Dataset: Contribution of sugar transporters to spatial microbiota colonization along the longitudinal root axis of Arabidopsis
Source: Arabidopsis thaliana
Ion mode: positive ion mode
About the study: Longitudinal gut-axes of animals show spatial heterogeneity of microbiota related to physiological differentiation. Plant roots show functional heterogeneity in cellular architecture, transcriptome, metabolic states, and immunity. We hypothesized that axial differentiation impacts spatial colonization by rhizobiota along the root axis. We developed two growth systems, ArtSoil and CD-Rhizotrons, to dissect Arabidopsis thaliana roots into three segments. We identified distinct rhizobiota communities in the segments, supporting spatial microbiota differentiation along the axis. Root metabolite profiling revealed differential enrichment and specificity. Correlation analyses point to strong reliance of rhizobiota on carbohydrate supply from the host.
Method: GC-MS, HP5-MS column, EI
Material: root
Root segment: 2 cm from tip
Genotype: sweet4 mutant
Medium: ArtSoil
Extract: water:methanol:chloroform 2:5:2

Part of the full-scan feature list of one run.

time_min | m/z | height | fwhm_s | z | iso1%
14.75 | 190.1 | 3.1e4 | 2 | - | -
14.75 | 163.0 | 3.1e4 | 2 | 1 | 16
14.75 | 221.1 | 2.9e4 | 2 | 1 | 23
14.75 | 365.2 | 2.6e4 | 2 | - | -
14.75 | 143.0 | 2.5e4 | 2 | - | -
14.75 | 306.1 | 2.4e4 | 2 | - | -
14.75 | 234.1 | 2.4e4 | 2 | - | -
14.75 | 101.0 | 2.2e4 | 2 | - | -
14.75 | 300.1 | 2.0e4 | 2 | 1 | 28
14.75 | 278.1 | 2.0e4 | 2 | - | -
14.75 | 177.1 | 1.9e4 | 2 | 1 | 20
14.75 | 374.2 | 1.8e4 | 2 | 1 | 34
14.75 | 246.1 | 1.8e4 | 2 | - | -
14.75 | 269.1 | 1.7e4 | 2 | - | -
14.75 | 376.2 | 1.6e4 | 2 | 1 | 28
14.75 | 114.0 | 1.5e4 | 2 | - | -
14.75 | 102.1 | 1.5e4 | 2 | - | -
14.75 | 210.1 | 1.4e4 | 2 | 1 | 18
14.80 | 174.1 | 2.5e4 | 2 | - | -
14.80 | 156.1 | 1.6e4 | 2 | - | -
14.80 | 317.2 | 1.4e4 | 2 | 1 | 36
14.81 | 188.0 | 1.3e4 | 2 | - | -
14.90 | 103.0 | 7.1e4 | 2 | 1 | 11
14.90 | 129.1 | 3.6e4 | 2 | - | -
14.90 | 89.0 | 1.4e4 | 2 | 1 | 11
14.91 | 319.2 | 2.8e5 | 2 | 1 | 30
14.91 | 73.1 | 2.2e5 | 2 | 1 | 9
14.91 | 205.1 | 2.1e5 | 2 | 1 | 19
14.91 | 160.1 | 9.6e4 | 2 | 1 | 19
14.91 | 217.1 | 8.4e4 | 2 | - | -
14.91 | 157.0 | 3.7e4 | 2 | 1 | 16
14.91 | 133.0 | 3.3e4 | 2 | - | -
14.91 | 117.0 | 2.9e4 | 2 | 1 | 14
14.91 | 229.1 | 2.8e4 | 2 | - | -
14.91 | 204.1 | 2.6e4 | 2 | - | -
14.91 | 189.1 | 2.2e4 | 2 | - | -
14.91 | 233.1 | 1.4e4 | 2 | - | -
14.91 | 307.1 | 1.3e4 | 2 | 1 | 28
14.95 | 218.1 | 4.0e4 | 2 | 1 | 19
15.06 | 374.1 | 2.9e4 | 2 | 1 | 32
15.09 | 333.1 | 1.4e4 | 2 | - | -
15.09 | 332.1 | 3.6e4 | 2 | - | -
15.12 | 281.0 | 1.3e4 | 2 | - | -
15.33 | 189.0 | 1.3e4 | 2 | - | -
15.33 | 204.1 | 1.8e5 | 2 | 1 | 20
15.33 | 191.1 | 9.2e4 | 2 | 1 | 17
15.33 | 73.1 | 8.7e4 | 2 | 1 | 11
15.33 | 217.1 | 5.2e4 | 2 | 1 | 25
15.33 | 129.0 | 1.3e4 | 2 | - | -
15.53 | 117.0 | 1.4e4 | 3 | - | -
15.54 | 286.2 | 2.1e4 | 2 | 1 | 23
15.55 | 73.1 | 9.1e4 | 3 | - | -
15.55 | 292.1 | 6.7e4 | 2 | 1 | 28
15.55 | 217.1 | 4.9e4 | 2 | 1 | 23
15.55 | 319.2 | 4.4e4 | 2 | 1 | 31
15.55 | 205.1 | 4.0e4 | 2 | 1 | 20
15.55 | 305.1 | 3.0e4 | 2 | 1 | 33
15.55 | 333.1 | 2.4e4 | 2 | 1 | 34
15.55 | 103.0 | 2.0e4 | 2 | 1 | 12
15.58 | 270.3 | 1.3e4 | 2 | 1 | 29
15.63 | 69.1 | 4.6e4 | 2 | - | -
15.63 | 67.1 | 1.6e4 | 2 | - | -
15.63 | 72.1 | 1.6e4 | 2 | - | -
15.63 | 105.0 | 1.3e4 | 2 | - | -
15.63 | 313.3 | 6.6e5 | 2 | 1 | 25
15.63 | 117.0 | 5.6e5 | 1 | 1 | 10
15.63 | 73.1 | 3.4e5 | 2 | 1 | 11
15.63 | 132.0 | 3.0e5 | 1 | - | -
15.63 | 75.0 | 2.5e5 | 2 | 1 | 8
15.63 | 129.0 | 2.2e5 | 1 | 1 | 15
15.63 | 145.1 | 1.9e5 | 1 | 1 | 14
15.63 | 131.0 | 9.4e4 | 2 | - | -
15.63 | 328.3 | 6.5e4 | 2 | 1 | 26
15.63 | 201.1 | 6.3e4 | 2 | 1 | 18
15.63 | 133.0 | 6.2e4 | 1 | - | -
15.63 | 285.2 | 3.8e4 | 2 | 1 | 24
15.63 | 269.2 | 3.5e4 | 2 | 1 | 29
15.63 | 116.0 | 2.9e4 | 1 | - | -
15.63 | 83.1 | 2.9e4 | 2 | - | -
15.63 | 95.1 | 2.5e4 | 2 | - | -
15.63 | 97.1 | 2.5e4 | 2 | - | -
15.63 | 187.1 | 2.4e4 | 1 | - | -
15.63 | 185.1 | 2.2e4 | 2 | 1 | 19
15.63 | 81.1 | 2.2e4 | 2 | - | -
15.63 | 98.1 | 2.1e4 | 2 | - | -
15.63 | 159.1 | 2.1e4 | 1 | 1 | 17
15.63 | 243.2 | 2.0e4 | 2 | 1 | 25
15.63 | 134.0 | 1.9e4 | 2 | - | -
15.63 | 143.0 | 1.8e4 | 2 | - | -
15.63 | 171.1 | 1.5e4 | 1 | - | -
15.63 | 229.2 | 1.5e4 | 2 | 1 | 26
15.63 | 61.0 | 1.3e4 | 2 | 1 | 8
15.63 | 84.1 | 1.3e4 | 2 | - | -
15.63 | 71.1 | 1.3e4 | 2 | - | -
15.63 | 111.1 | 1.3e4 | 2 | - | -
15.94 | 74.0 | 1.3e4 | 3 | - | -
15.94 | 259.1 | 6.4e4 | 2 | 1 | 22
15.94 | 189.1 | 3.7e4 | 2 | 1 | 19
15.94 | 100.0 | 2.2e4 | 3 | - | -
16.00 | 258.1 | 1.2e5 | 2 | 1 | 21
16.00 | 159.0 | 4.6e4 | 2 | 1 | 16
16.00 | 243.1 | 3.6e4 | 2 | 1 | 23
16.09 | 103.0 | 2.6e4 | 5 | 1 | 12
16.09 | 319.1 | 1.7e4 | 4 | 1 | 31
16.09 | 205.1 | 2.7e4 | 4 | - | -
16.10 | 73.1 | 1.0e5 | 8 | - | -
16.10 | 217.1 | 8.6e4 | 5 | - | -
16.10 | 218.1 | 2.3e4 | 6 | - | -
16.10 | 129.0 | 2.0e4 | 3 | - | -
16.10 | 361.2 | 5.7e4 | 2 | 1 | 33
16.10 | 204.1 | 3.6e4 | 3 | - | -
16.10 | 169.0 | 1.4e4 | 2 | 1 | 18
16.10 | 191.1 | 1.3e4 | 3 | 1 | 20
16.10 | 271.1 | 1.3e4 | 2 | 1 | 27
16.24 | 217.1 | 2.4e5 | 2 | 1 | 20
16.24 | 305.1 | 2.4e5 | 2 | 1 | 28
16.24 | 73.1 | 1.6e5 | 2 | 1 | 9
16.24 | 318.1 | 1.3e5 | 2 | - | -
16.24 | 191.1 | 1.2e5 | 2 | 1 | 17
16.24 | 319.2 | 5.5e4 | 2 | - | -
16.24 | 265.1 | 5.5e4 | 2 | 1 | 25
16.24 | 204.1 | 4.9e4 | 2 | - | -
16.24 | 129.0 | 2.7e4 | 2 | - | -
16.24 | 133.0 | 2.5e4 | 2 | - | -
16.24 | 320.1 | 2.3e4 | 2 | 1 | 36
16.24 | 103.0 | 2.3e4 | 2 | 1 | 12
16.24 | 221.1 | 2.2e4 | 2 | - | -
16.24 | 367.2 | 2.0e4 | 2 | 1 | 39
16.24 | 433.2 | 1.8e4 | 2 | - | -
16.24 | 291.1 | 1.5e4 | 2 | - | -
16.24 | 205.1 | 1.3e4 | 2 | - | -
16.24 | 432.2 | 2.3e4 | 2 | - | -
16.26 | 355.1 | 2.4e4 | 2 | 1 | 37
16.26 | 281.0 | 1.4e4 | 2 | 1 | 30
16.27 | 232.1 | 1.7e4 | 2 | 1 | 27
16.43 | 319.2 | 2.2e4 | 2 | 1 | 31
16.43 | 205.1 | 1.3e4 | 2 | - | -
16.86 | 337.2 | 1.4e4 | 1 | 1 | 30
16.89 | 117.0 | 1.4e4 | 6 | 1 | 14
16.90 | 314.3 | 2.9e4 | 2 | 1 | 29
16.91 | 95.1 | 1.5e4 | 2 | - | -
16.92 | 129.0 | 1.3e4 | 6 | - | -
16.97 | 333.1 | 3.5e4 | 2 | 1 | 30
17.05 | 117.0 | 6.3e5 | 2 | 1 | 10
17.05 | 73.1 | 3.6e5 | 2 | 1 | 10
17.05 | 132.0 | 3.6e5 | 2 | - | -
17.05 | 75.0 | 2.7e5 | 2 | 1 | 7
17.05 | 129.0 | 2.5e5 | 2 | 1 | 14
17.05 | 133.1 | 8.5e4 | 2 | - | -
17.05 | 69.1 | 5.7e4 | 2 | - | -
17.05 | 97.1 | 3.4e4 | 2 | - | -
17.05 | 116.1 | 3.3e4 | 2 | - | -
17.05 | 95.1 | 3.0e4 | 2 | - | -
17.05 | 134.0 | 2.3e4 | 2 | - | -
17.05 | 67.1 | 2.1e4 | 2 | - | -
17.05 | 111.1 | 1.9e4 | 2 | - | -
17.05 | 72.1 | 1.7e4 | 2 | - | -
17.05 | 84.1 | 1.5e4 | 2 | - | -
17.05 | 85.1 | 1.5e4 | 2 | - | -
17.05 | 271.2 | 1.4e4 | 2 | 1 | 26
17.05 | 105.0 | 1.3e4 | 2 | - | -
17.05 | 61.0 | 1.3e4 | 2 | 1 | 10
17.05 | 341.3 | 7.7e5 | 1 | 1 | 27
17.05 | 145.1 | 2.5e5 | 2 | 1 | 14
17.05 | 356.3 | 1.1e5 | 1 | 1 | 29
17.05 | 131.0 | 9.5e4 | 2 | - | -
17.05 | 201.1 | 9.0e4 | 2 | 1 | 20
17.05 | 313.3 | 4.9e4 | 1 | 1 | 27
17.05 | 297.3 | 4.2e4 | 1 | 1 | 28
17.05 | 83.1 | 3.7e4 | 2 | - | -
17.05 | 185.1 | 3.1e4 | 2 | 1 | 15
17.05 | 187.1 | 3.0e4 | 1 | - | -
17.05 | 257.2 | 2.9e4 | 1 | 1 | 24
17.05 | 159.1 | 2.6e4 | 2 | 1 | 18
17.05 | 98.1 | 2.6e4 | 2 | - | -
17.05 | 81.1 | 2.6e4 | 2 | - | -
17.05 | 143.0 | 2.4e4 | 2 | - | -
17.05 | 71.1 | 2.1e4 | 2 | - | -
17.05 | 171.1 | 1.8e4 | 2 | 1 | 17
17.05 | 109.1 | 1.3e4 | 2 | - | -
17.05 | 89.0 | 1.2e4 | 2 | - | -
17.09 | 299.1 | 3.6e4 | 2 | - | -
17.09 | 211.0 | 2.1e4 | 2 | 1 | 16
17.09 | 227.0 | 3.0e4 | 2 | 1 | 24
17.09 | 315.1 | 2.2e4 | 2 | 1 | 26
17.09 | 243.1 | 1.9e4 | 3 | - | -
17.09 | 191.1 | 1.3e4 | 2 | 1 | 24
17.12 | 242.1 | 4.6e4 | 2 | - | -
17.12 | 156.1 | 2.9e4 | 2 | 1 | 19
17.12 | 128.1 | 2.3e4 | 2 | - | -
17.12 | 183.1 | 2.2e4 | 2 | - | -
17.12 | 414.2 | 1.4e5 | 1 | 1 | 35
17.12 | 325.1 | 2.1e4 | 1 | 1 | 34
17.19 | 333.1 | 3.6e4 | 2 | - | -
17.19 | 103.0 | 1.9e4 | 2 | 1 | 13
17.19 | 334.2 | 1.4e4 | 2 | - | -
17.29 | 355.1 | 1.9e4 | 2 | 1 | 36
17.29 | 221.1 | 1.4e4 | 2 | - | -
17.29 | 429.1 | 1.8e4 | 2 | 1 | 43
17.38 | 218.1 | 1.2e4 | 2 | 1 | 23
17.91 | 299.1 | 2.7e4 | 2 | 1 | 26
17.91 | 387.1 | 2.2e4 | 2 | 1 | 36
18.23 | 281.0 | 2.0e4 | 2 | 1 | 29
18.23 | 355.1 | 1.8e4 | 2 | 1 | 36
18.23 | 429.1 | 1.6e4 | 2 | 1 | 41
18.24 | 221.1 | 2.0e4 | 2 | 1 | 22
18.55 | 318.1 | 1.5e4 | 2 | - | -
18.95 | 204.1 | 1.4e4 | 2 | 1 | 23
19.10 | 217.1 | 1.6e4 | 2 | - | -
19.10 | 361.2 | 2.1e4 | 2 | 1 | 32
19.12 | 355.1 | 3.4e4 | 2 | 1 | 38
19.12 | 281.0 | 2.6e4 | 2 | 1 | 29
19.12 | 221.1 | 2.6e4 | 2 | - | -
19.13 | 429.1 | 1.5e4 | 2 | 1 | 44
19.51 | 186.1 | 2.5e4 | 2 | 1 | 17
19.95 | 103.1 | 4.8e4 | 2 | 1 | 11
19.95 | 204.1 | 2.1e4 | 2 | - | -
19.95 | 230.1 | 1.4e4 | 2 | - | -
19.96 | 361.2 | 5.0e5 | 2 | 1 | 32
19.96 | 73.1 | 1.9e5 | 2 | 1 | 8
19.96 | 217.1 | 1.8e5 | 2 | 1 | 24
19.96 | 437.2 | 7.5e4 | 2 | 1 | 40
19.96 | 271.1 | 6.8e4 | 2 | 1 | 24
19.96 | 169.0 | 6.4e4 | 2 | 1 | 14
19.96 | 129.0 | 4.3e4 | 2 | 1 | 16
19.96 | 243.1 | 4.0e4 | 2 | 1 | 23
19.96 | 191.1 | 3.3e4 | 2 | 1 | 19
19.96 | 319.1 | 3.1e4 | 2 | - | -
19.96 | 451.3 | 3.0e4 | 2 | 1 | 42
19.96 | 205.1 | 1.7e4 | 2 | - | -
19.96 | 331.2 | 1.6e4 | 2 | 1 | 33
19.96 | 133.0 | 1.5e4 | 2 | - | -
19.96 | 189.0 | 1.5e4 | 2 | - | -
19.96 | 117.0 | 1.3e4 | 2 | 1 | 14
19.96 | 355.1 | 4.5e4 | 2 | 1 | 34
19.96 | 221.1 | 4.2e4 | 2 | 1 | 25
19.96 | 281.0 | 3.3e4 | 2 | 1 | 28
19.96 | 429.1 | 3.0e4 | 2 | 1 | 46
19.96 | 295.1 | 1.3e4 | 2 | 1 | 30
20.01 | 239.2 | 1.4e4 | 2 | 1 | 20
20.10 | 239.2 | 2.1e4 | 2 | 1 | 18
20.57 | 185.1 | 4.6e4 | 1 | 1 | 11
20.58 | 361.2 | 1.3e4 | 2 | 1 | 35
20.66 | 204.1 | 2.8e4 | 2 | 1 | 24
20.66 | 361.2 | 2.2e4 | 2 | 1 | 33
20.66 | 217.1 | 1.7e4 | 2 | 1 | 26
20.73 | 221.1 | 3.6e4 | 2 | 1 | 26
20.73 | 281.0 | 3.3e4 | 2 | 1 | 28
20.74 | 355.1 | 3.4e4 | 2 | 1 | 35
20.74 | 429.1 | 2.7e4 | 2 | 1 | 41
21.11 | 267.2 | 2.1e4 | 2 | 1 | 21
21.19 | 201.1 | 1.4e4 | 3 | 1 | 20
21.19 | 267.2 | 2.5e4 | 3 | 1 | 21
21.46 | 221.1 | 3.5e4 | 2 | 1 | 25
21.46 | 281.1 | 3.4e4 | 2 | 1 | 26
21.46 | 355.1 | 3.2e4 | 2 | 1 | 36
21.46 | 429.1 | 2.1e4 | 2 | 1 | 45
21.62 | 191.0 | 2.6e4 | 2 | 1 | 21
21.62 | 204.1 | 1.9e4 | 2 | - | -
21.62 | 217.1 | 2.7e4 | 2 | - | -
21.62 | 129.0 | 1.3e4 | 2 | - | -
21.94 | 324.1 | 2.6e4 | 2 | 1 | 27
21.94 | 361.2 | 2.1e4 | 2 | 1 | 31
21.99 | 204.1 | 1.6e5 | 2 | 1 | 20
21.99 | 191.0 | 3.3e4 | 2 | 1 | 21
21.99 | 217.1 | 3.3e4 | 2 | - | -
22.14 | 73.1 | 4.8e4 | 4 | - | -
22.15 | 355.1 | 3.5e4 | 2 | 1 | 32
22.15 | 221.1 | 3.3e4 | 2 | 1 | 24
22.15 | 429.1 | 2.2e4 | 2 | - | -
22.87 | 221.1 | 2.3e4 | 2 | 1 | 24
22.87 | 355.1 | 2.0e4 | 2 | - | -
22.87 | 429.1 | 1.4e4 | 2 | 1 | 43
23.32 | 129.0 | 2.1e4 | 2 | - | -
23.32 | 343.3 | 1.7e4 | 2 | 1 | 26
23.32 | 382.4 | 1.4e4 | 2 | 1 | 30
23.51 | 129.1 | 1.7e4 | 2 | - | -
23.51 | 255.2 | 1.4e4 | 2 | 1 | 24
23.52 | 83.1 | 2.3e4 | 2 | 1 | 14
23.69 | 221.1 | 1.6e4 | 3 | 1 | 26
23.69 | 355.1 | 1.4e4 | 3 | 1 | 36
23.91 | 163.1 | 2.1e4 | 2 | 1 | 19
23.92 | 129.1 | 1.0e5 | 2 | 1 | 18
23.92 | 357.4 | 9.2e4 | 2 | 1 | 28
23.92 | 121.1 | 3.6e4 | 2 | 1 | 17
23.92 | 95.1 | 3.6e4 | 2 | - | -
23.92 | 107.1 | 3.3e4 | 2 | - | -
23.92 | 119.1 | 3.2e4 | 2 | - | -
23.92 | 255.2 | 2.8e4 | 2 | 1 | 22
23.92 | 133.0 | 2.8e4 | 3 | - | -
23.92 | 81.1 | 2.7e4 | 2 | - | -
23.92 | 105.1 | 2.6e4 | 2 | - | -
23.92 | 109.1 | 2.3e4 | 2 | - | -
23.92 | 135.1 | 2.3e4 | 2 | - | -
23.92 | 149.1 | 2.2e4 | 3 | 1 | 17
23.92 | 69.1 | 2.1e4 | 3 | 1 | 12
23.92 | 71.1 | 2.0e4 | 2 | - | -
23.92 | 160.1 | 2.0e4 | 2 | - | -
23.92 | 143.1 | 2.0e4 | 2 | - | -
23.92 | 93.1 | 1.9e4 | 2 | - | -
23.92 | 85.1 | 1.8e4 | 2 | 1 | 9
23.92 | 275.3 | 1.8e4 | 2 | 1 | 28
23.92 | 120.1 | 1.8e4 | 2 | - | -
23.92 | 217.1 | 1.7e4 | 3 | - | -
23.92 | 213.2 | 1.7e4 | 2 | - | -
23.92 | 91.0 | 1.6e4 | 2 | - | -
23.92 | 97.1 | 1.5e4 | 2 | - | -
23.92 | 173.1 | 1.5e4 | 2 | - | -
23.92 | 83.1 | 1.3e4 | 2 | - | -
23.92 | 123.1 | 1.3e4 | 2 | - | -
23.92 | 471.4 | 1.3e4 | 2 | 1 | 35
23.92 | 203.1 | 1.3e4 | 2 | - | -
23.92 | 396.4 | 9.9e4 | 2 | 1 | 32
23.92 | 381.4 | 3.9e4 | 2 | 1 | 31
23.92 | 486.5 | 3.8e4 | 2 | 1 | 42
23.92 | 145.1 | 3.5e4 | 2 | - | -
23.92 | 356.3 | 2.5e4 | 2 | - | -
23.92 | 159.1 | 2.4e4 | 2 | - | -
23.92 | 161.1 | 2.4e4 | 2 | - | -
23.92 | 111.1 | 1.3e4 | 2 | 1 | 15
